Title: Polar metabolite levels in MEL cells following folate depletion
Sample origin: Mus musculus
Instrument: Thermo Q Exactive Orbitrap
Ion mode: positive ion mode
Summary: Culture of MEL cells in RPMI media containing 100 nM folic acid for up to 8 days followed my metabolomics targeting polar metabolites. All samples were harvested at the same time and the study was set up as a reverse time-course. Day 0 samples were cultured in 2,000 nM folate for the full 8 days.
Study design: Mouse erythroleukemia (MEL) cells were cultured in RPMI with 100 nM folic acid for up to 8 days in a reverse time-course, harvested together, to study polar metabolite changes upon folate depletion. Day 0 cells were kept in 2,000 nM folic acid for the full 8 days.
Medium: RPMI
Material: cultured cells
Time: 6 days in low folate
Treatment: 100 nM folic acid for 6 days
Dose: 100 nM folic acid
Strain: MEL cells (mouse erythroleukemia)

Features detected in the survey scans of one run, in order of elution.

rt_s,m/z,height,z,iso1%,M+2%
586,333.076,2.5e5,-,-,-
586,283.058,2.1e5,-,-,-
586,493.091,1.7e5,-,-,-
586,538.071,1.5e5,-,-,-
586,345.077,1.4e5,-,-,-
588,346.062,4.7e5,-,-,-
588,431.118,2.0e5,-,-,-
588,529.112,1.3e5,-,-,-
588,407.115,8.9e4,-,-,-
588,507.114,6.7e4,-,-,-
589,238.045,7.2e5,-,-,-
589,110.057,6.9e5,-,-,-
589,362.039,3.3e5,-,-,-
589,477.113,3.0e5,1,20,-
589,382.086,2.3e5,-,-,-
589,494.161,1.7e5,-,-,-
589,398.052,1.4e5,-,-,-
591,263.054,6.1e5,-,-,-
591,86.096,6.1e5,-,-,-
591,353.096,4.0e5,-,-,-
591,421.111,3.9e5,-,-,-
591,264.047,3.9e5,-,-,-
591,268.584,3.7e5,-,-,-
591,420.072,2.8e5,-,-,-
591,516.126,2.8e5,-,-,-
592,500.149,4.2e5,-,-,-
592,509.092,6.1e4,-,-,-
593,298.039,6.5e5,-,-,-
593,136.062,4.5e5,-,-,-
593,263.049,2.9e5,-,-,-
593,264.054,2.5e5,-,-,-
593,330.063,2.4e5,-,-,-
593,423.074,2.1e5,-,-,-
593,340.258,1.8e5,-,-,-
594,480.113,5.1e5,1,9,-
594,464.135,1.8e5,1,20,-
594,445.072,7.3e4,-,-,-
594,470.144,6.5e4,1,19,-
594,339.064,5.0e4,-,-,-
594,428.109,4.9e4,-,-,-
